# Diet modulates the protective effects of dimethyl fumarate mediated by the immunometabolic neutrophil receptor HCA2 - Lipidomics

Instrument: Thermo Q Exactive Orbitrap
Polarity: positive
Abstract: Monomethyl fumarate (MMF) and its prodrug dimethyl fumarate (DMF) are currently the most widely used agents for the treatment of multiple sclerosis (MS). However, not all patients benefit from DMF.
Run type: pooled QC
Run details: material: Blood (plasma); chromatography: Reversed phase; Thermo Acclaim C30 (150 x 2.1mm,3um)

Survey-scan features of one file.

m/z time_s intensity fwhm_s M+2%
1693.427 1172 2.3e6 13 -
1015.714 1172 7.0e5 15 -
1622.348 1174 8.1e6 13 -
787.620 1174 6.2e6 10 20
761.605 1174 4.8e6 13 -
1596.333 1174 3.6e6 10 -
1617.395 1174 3.0e6 8 -
813.614 1174 2.8e6 10 -
781.702 1174 2.6e6 10 -
749.665 1174 2.1e6 10 -
1537.277 1174 1.6e6 13 -
1722.375 1174 1.4e6 13 -
1571.321 1174 1.1e6 13 -
852.716 1174 9.5e5 13 -
1486.248 1174 9.0e5 10 -
1647.351 1174 8.5e5 11 -
949.593 1174 8.2e5 13 -
872.750 1174 8.1e5 8 -
831.726 1174 7.7e5 37 -
917.797 1174 7.5e5 64 -
1719.439 1174 7.0e5 13 -
830.607 1174 6.3e5 10 -
595.471 1174 4.7e5 15 -
899.764 1174 3.2e5 23 -
493.424 1177 1.2e7 13 -
439.377 1177 6.7e6 13 -
577.518 1177 4.5e6 13 -
369.351 1177 2.4e6 13 -
938.779 1177 9.7e5 26 -
1073.896 1177 7.9e5 13 -
1648.365 1179 1.1e7 16 75
1541.364 1179 6.7e6 13 69
856.737 1179 6.4e6 16 -
1567.378 1179 3.6e6 13 60
1643.410 1179 2.3e6 16 -
1669.422 1179 2.1e6 16 -
861.694 1179 1.3e6 18 -
706.612 1179 9.9e5 19 -
711.568 1179 9.2e5 16 -
707.615 1179 7.5e5 16 -
965.797 1179 4.5e5 29 -
1572.334 1182 1.2e7 13 43
1700.394 1182 1.1e7 11 64
1598.349 1182 8.4e6 11 62
1726.409 1182 8.2e6 13 -
602.521 1182 8.0e6 11 -
932.768 1182 7.6e6 16 -
941.698 1182 7.0e6 16 -
1624.361 1182 6.7e6 21 64
904.746 1182 6.1e6 13 -
924.781 1182 5.7e6 13 -
906.753 1182 5.6e6 16 -
1695.440 1182 3.3e6 11 74
1593.395 1182 3.3e6 11 60
1721.457 1182 3.2e6 13 -
1776.425 1182 2.8e6 13 -
839.652 1182 2.7e6 11 -
1750.404 1182 2.5e6 13 -
958.786 1182 2.3e6 27 -
937.725 1182 1.4e6 13 -
775.679 1182 1.2e6 13 -
911.710 1182 9.5e5 13 -
1771.475 1182 8.7e5 13 -
955.762 1182 6.6e5 11 -
1745.450 1182 6.1e5 23 -
1265.662 1182 5.6e5 11 -
919.812 1182 5.4e5 24 -
1001.754 1185 5.7e6 30 -
991.713 1185 3.4e6 14 80
863.690 1185 3.0e6 11 -
962.790 1185 2.8e6 14 -
1823.503 1185 2.5e6 19 -
1619.408 1185 2.4e6 18 -
1873.516 1185 1.5e6 11 -
1129.687 1185 1.1e6 11 -
1043.727 1185 9.2e5 11 -
546.458 1185 6.1e5 11 -
1752.423 1188 7.8e6 14 -
1676.393 1188 6.0e6 16 54
1828.456 1188 4.8e6 16 -
1802.440 1188 4.1e6 11 -
1747.473 1188 3.1e6 11 -
1671.438 1188 1.7e6 16 -
1797.490 1188 1.6e6 13 -
1012.807 1188 1.6e6 11 -
1853.464 1188 1.4e6 11 -
866.673 1188 1.2e6 17 -
886.750 1188 1.1e6 37 -
545.456 1188 1.1e6 22 -
1011.811 1188 7.5e5 11 -
827.712 1190 5.2e6 17 -
891.682 1190 3.5e6 8 -
912.777 1190 2.2e6 22 -
621.487 1190 1.7e6 19 -
918.807 1190 1.1e6 35 -
1079.673 1190 8.2e5 22 -
892.794 1190 8.1e5 33 -
664.457 1190 3.7e5 63 -
1728.424 1193 8.3e6 22 -
1723.472 1193 5.6e6 16 -
887.712 1193 1.3e6 27 -
780.707 1196 1.1e7 14 16
917.697 1196 1.1e7 11 -
1749.488 1196 9.1e6 14 60
938.791 1196 7.4e6 11 20
937.794 1196 6.4e6 14 -
919.701 1196 2.9e6 14 -
1105.685 1196 2.6e6 11 -
571.471 1196 2.1e6 22 -
785.661 1196 2.1e6 14 -
1664.397 1196 1.6e6 14 -
682.613 1196 1.3e6 11 -
888.765 1196 1.3e6 19 -
563.502 1196 1.1e6 14 -
1666.410 1196 1.0e6 19 -
509.455 1196 9.3e5 14 -
1241.666 1196 6.7e5 14 -
967.809 1196 6.0e5 16 -
617.513 1196 5.5e5 25 -
908.769 1199 9.3e6 30 -
754.691 1199 7.7e6 14 10
806.723 1199 6.7e6 19 22
649.519 1199 3.9e6 30 -
1576.423 1199 1.9e6 11 -
914.779 1199 1.8e6 19 -
1027.773 1199 1.6e6 19 -
759.646 1199 1.4e6 16 -
913.723 1199 1.3e6 19 -
1048.912 1199 1.1e6 11 -
984.798 1199 1.1e6 16 -
537.487 1199 9.3e5 14 -
535.471 1199 8.7e5 16 -
960.685 1199 7.8e5 19 -
507.440 1199 6.3e5 14 -
256.299 1199 4.7e5 94 -
1799.505 1201 9.6e6 14 -
1825.519 1201 9.6e6 14 88
647.503 1201 9.0e6 16 -
1854.470 1201 6.5e6 11 -
930.756 1201 6.1e6 25 -
967.714 1201 5.8e6 14 100
1880.489 1201 5.5e6 11 107
1849.523 1201 5.2e6 11 -
988.809 1201 4.1e6 14 -
1875.539 1201 4.0e6 14 102
987.812 1201 3.5e6 11 -
1773.489 1201 3.2e6 22 -
1019.730 1201 2.9e6 14 -
871.846 1201 1.6e6 22 -
1902.552 1201 9.7e5 14 -
1155.702 1201 9.4e5 16 -
1691.416 1201 8.7e5 16 -
1021.738 1201 8.5e5 11 -
832.738 1204 9.4e6 19 -
837.694 1204 1.7e6 19 -
811.677 1204 1.5e6 16 -
1906.506 1204 1.1e6 11 -
1767.445 1204 9.7e5 16 -
863.710 1207 8.6e6 11 -
561.487 1207 1.9e6 19 -
1716.428 1207 1.3e6 14 -
587.503 1207 1.3e6 16 -
1792.459 1207 1.2e6 14 -
1003.771 1209 9.9e6 14 -
889.726 1209 5.5e6 11 -
1883.506 1209 2.3e6 22 -
1049.897 1209 1.9e6 19 -
939.739 1209 1.7e6 14 -
926.798 1212 1.2e7 11 -
1801.521 1212 1.1e7 11 -
1828.540 1212 1.0e7 16 -
934.784 1212 8.8e6 19 -
922.882 1212 8.2e6 11 -
1833.490 1212 7.2e6 25 -
626.522 1212 7.1e6 22 -
943.712 1212 5.4e6 14 -
964.810 1212 4.9e6 14 -
907.763 1212 4.6e6 19 -
1075.916 1212 2.9e6 19 -
995.732 1212 2.7e6 22 -
1853.546 1212 2.7e6 30 -
1023.883 1212 9.9e5 14 -
880.742 1215 1.2e7 24 -
1730.440 1215 1.1e7 11 -
1652.388 1215 8.0e6 8 -
1647.445 1215 7.9e6 11 -
960.800 1215 4.6e6 14 -
803.712 1215 4.2e6 11 -
963.811 1215 3.3e6 11 -
1024.831 1218 1.0e7 14 -
467.409 1218 7.8e6 11 -
829.728 1220 8.5e6 11 -
939.811 1223 8.3e6 13 34
872.885 1223 6.3e6 11 -
919.714 1223 5.5e6 19 -
900.884 1223 3.5e6 16 -
837.734 1223 2.7e6 16 -
1829.553 1226 9.4e6 16 -
914.795 1226 5.9e6 11 -
971.730 1226 3.9e6 19 -
945.715 1226 3.9e6 16 -
649.519 1228 7.6e6 13 -
1834.502 1228 6.7e6 30 -
893.702 1228 5.4e6 16 -
1854.562 1228 2.9e6 16 -
936.800 1231 1.1e7 22 -
782.724 1231 1.0e7 11 -
1695.451 1231 2.9e6 11 -
1860.513 1231 2.7e6 22 -
813.694 1231 2.4e6 11 -
1668.429 1231 1.9e6 16 -
915.742 1231 1.7e6 22 -
891.742 1234 8.9e6 11 -
979.772 1234 8.3e6 16 -
839.710 1234 6.7e6 11 -
563.504 1234 5.3e6 14 -
1746.477 1234 4.6e6 11 -
561.488 1234 4.6e6 11 -
1005.789 1234 4.0e6 11 -
1720.462 1234 3.7e6 11 83
654.553 1234 1.0e6 11 -
1831.565 1237 1.2e7 16 84
1077.930 1237 8.8e6 17 29
651.534 1237 5.8e6 19 -
1768.540 1237 5.0e6 11 -
966.826 1237 4.6e6 11 -
909.781 1237 3.8e6 11 -
1857.581 1237 3.8e6 14 -
965.821 1237 2.7e6 8 -
1793.548 1237 2.0e6 11 -
1741.519 1240 1.1e7 17 76
1026.848 1240 9.3e6 14 -
981.789 1240 4.8e6 27 -
1051.914 1240 4.6e6 22 -
962.817 1240 4.2e6 14 -
921.716 1240 2.7e6 8 -
1859.600 1240 2.2e6 19 -
1787.504 1242 9.3e6 30 -
1703.508 1242 6.4e6 11 -
954.830 1242 3.5e6 17 -
874.901 1245 1.1e7 11 -
1713.582 1245 9.7e6 11 -
801.692 1245 5.6e6 16 -
1834.584 1245 5.0e6 19 -
521.456 1245 4.7e6 16 -
606.550 1245 4.3e6 13 -
339.289 1245 1.5e6 19 -
916.810 1248 1.1e7 13 -
495.441 1248 3.8e6 13 -
839.748 1248 2.2e6 14 -
942.828 1250 4.9e6 11 -
947.727 1250 4.3e6 14 -
918.763 1250 1.7e6 22 -
1002.845 1253 1.1e7 35 -
1719.531 1253 7.8e6 19 -
921.730 1253 4.3e6 16 -
895.718 1253 4.2e6 16 -
973.740 1253 3.1e6 16 -
1028.860 1253 3.0e6 25 -
589.519 1256 1.1e7 14 -
938.817 1256 1.1e7 16 -
909.793 1256 9.6e6 11 -
653.550 1256 5.8e6 14 -
1745.550 1256 5.2e6 27 -
1835.595 1256 4.5e6 16 -
1771.567 1256 4.5e6 14 -
1753.521 1256 2.5e6 11 -
617.551 1256 2.2e6 11 -
537.488 1258 3.4e6 14 -
1605.358 1261 1.2e7 8 -
940.831 1261 9.1e6 16 -
1004.863 1261 8.0e6 14 -
754.728 1261 7.6e6 11 -
702.619 1261 7.0e6 11 -
1065.933 1261 3.4e6 19 -
381.351 1261 3.2e6 16 -
1812.603 1261 2.9e6 16 -
975.761 1261 2.7e6 16 -
860.778 1267 9.9e6 11 -
903.914 1267 6.0e6 11 -
897.733 1267 4.0e6 11 -
1552.326 1267 3.2e6 11 -
966.850 1267 2.0e6 14 -
367.336 1267 1.8e6 25 -
1361.188 1269 1.1e7 14 -
829.727 1269 9.2e6 14 -
902.745 1269 9.0e6 11 -
885.792 1269 8.6e6 14 -
669.558 1269 8.4e6 8 -
1079.946 1269 5.0e6 22 -
1819.572 1269 4.2e6 11 -
944.845 1269 4.0e6 16 -
923.745 1269 2.2e6 14 -
1554.339 1272 1.1e7 11 -
981.869 1272 9.6e6 19 -
1524.373 1272 9.3e6 11 -
1581.353 1272 5.4e6 14 -
960.804 1272 4.9e6 22 -
395.367 1272 1.5e6 25 -
1053.931 1272 1.4e6 19 -
1346.178 1275 9.2e6 11 -
690.540 1275 6.2e6 11 -
340.797 1275 5.3e6 11 -
591.535 1275 5.0e6 14 -
341.047 1275 5.0e6 11 -
299.273 1275 2.7e6 11 -
271.242 1275 1.4e6 25 -
838.787 1278 1.1e7 16 -
2040.735 1278 1.0e7 11 -
869.759 1278 3.1e6 11 -
921.791 1278 2.9e6 11 -
288.276 1278 2.8e6 28 -
285.257 1278 2.7e6 11 -
2714.334 1278 2.7e6 11 -
565.519 1278 2.0e6 19 -
260.245 1278 1.6e6 22 -
782.760 1280 1.2e7 11 -
1351.205 1280 1.2e7 11 -
942.849 1280 1.1e7 14 -
537.524 1280 9.1e6 11 -
834.792 1280 8.1e6 14 -
808.776 1280 6.7e6 11 -
565.555 1280 6.2e6 11 -
1325.191 1280 4.7e6 11 -
1006.882 1280 3.5e6 14 -
561.524 1280 3.4e6 22 -
599.504 1280 1.1e6 17 -
1577.420 1283 1.1e7 11 -
1551.398 1283 9.7e6 16 -
1556.354 1283 9.2e6 16 -
886.823 1283 9.0e6 8 -
589.555 1283 4.7e6 11 -
968.867 1283 2.7e6 14 -
872.770 1286 8.0e6 14 -
898.786 1286 7.4e6 11 -
678.620 1286 6.1e6 14 -
305.247 1286 5.8e6 19 -
961.820 1286 5.5e6 14 -
912.838 1286 1.4e6 17 -
369.327 1289 1.1e7 28 -
1275.166 1289 2.6e6 8 -
2566.301 1289 1.6e6 11 -
287.273 1292 1.1e7 14 -
1859.722 1292 1.0e7 8 100
259.242 1292 7.3e6 14 -
273.257 1292 6.7e6 14 -
257.226 1292 5.9e6 14 -
670.630 1292 5.1e6 8 -
313.289 1292 5.0e6 14 -
328.797 1292 4.8e6 8 -
329.047 1292 4.3e6 8 -
327.304 1292 3.4e6 14 -
261.257 1292 2.3e6 25 -
2617.340 1292 2.2e6 11 -
737.696 1292 2.2e6 14 -
301.288 1292 1.8e6 25 -
893.837 1294 7.7e6 14 -
723.604 1294 6.6e6 14 -
1916.701 1294 5.3e6 17 -
1212.148 1294 5.1e6 11 -
614.587 1294 5.0e6 11 -
2015.814 1294 2.7e6 11 -
2619.340 1294 2.4e6 11 -
386.377 1294 1.2e6 19 -
836.806 1297 1.2e7 11 -
918.848 1297 1.1e7 19 -
591.571 1297 9.3e6 14 -
1043.953 1297 9.1e6 11 31
944.863 1297 8.9e6 16 -
1994.751 1297 6.8e6 11 -
866.817 1297 5.5e6 16 -
563.540 1297 5.4e6 17 -
1394.254 1297 1.9e6 11 -
949.819 1297 8.3e5 11 -
685.589 1300 1.1e7 11 -
537.524 1300 8.8e6 11 -
589.555 1300 8.7e6 11 -
1978.806 1300 8.4e6 11 -
970.880 1300 7.7e6 11 -
867.778 1300 6.3e6 14 -
1372.189 1300 6.1e6 19 -
1951.786 1300 5.2e6 11 -
815.746 1300 4.8e6 11 -
1945.738 1300 4.4e6 19 -
1954.803 1300 4.0e6 11 -
841.762 1300 3.8e6 11 -
893.794 1300 3.7e6 14 -
1980.817 1300 3.4e6 11 -
1927.781 1300 3.3e6 8 -
940.870 1300 3.1e6 20 -
2022.781 1300 1.9e6 16 -
963.835 1303 1.2e7 14 -
914.854 1303 9.9e6 14 -
1279.200 1303 8.2e6 14 -
654.619 1303 6.1e6 11 -
1310.171 1303 5.6e6 11 -
607.566 1303 5.4e6 11 -
633.582 1303 4.4e6 11 -
1297.162 1303 3.5e6 14 -
938.857 1303 2.7e6 14 -
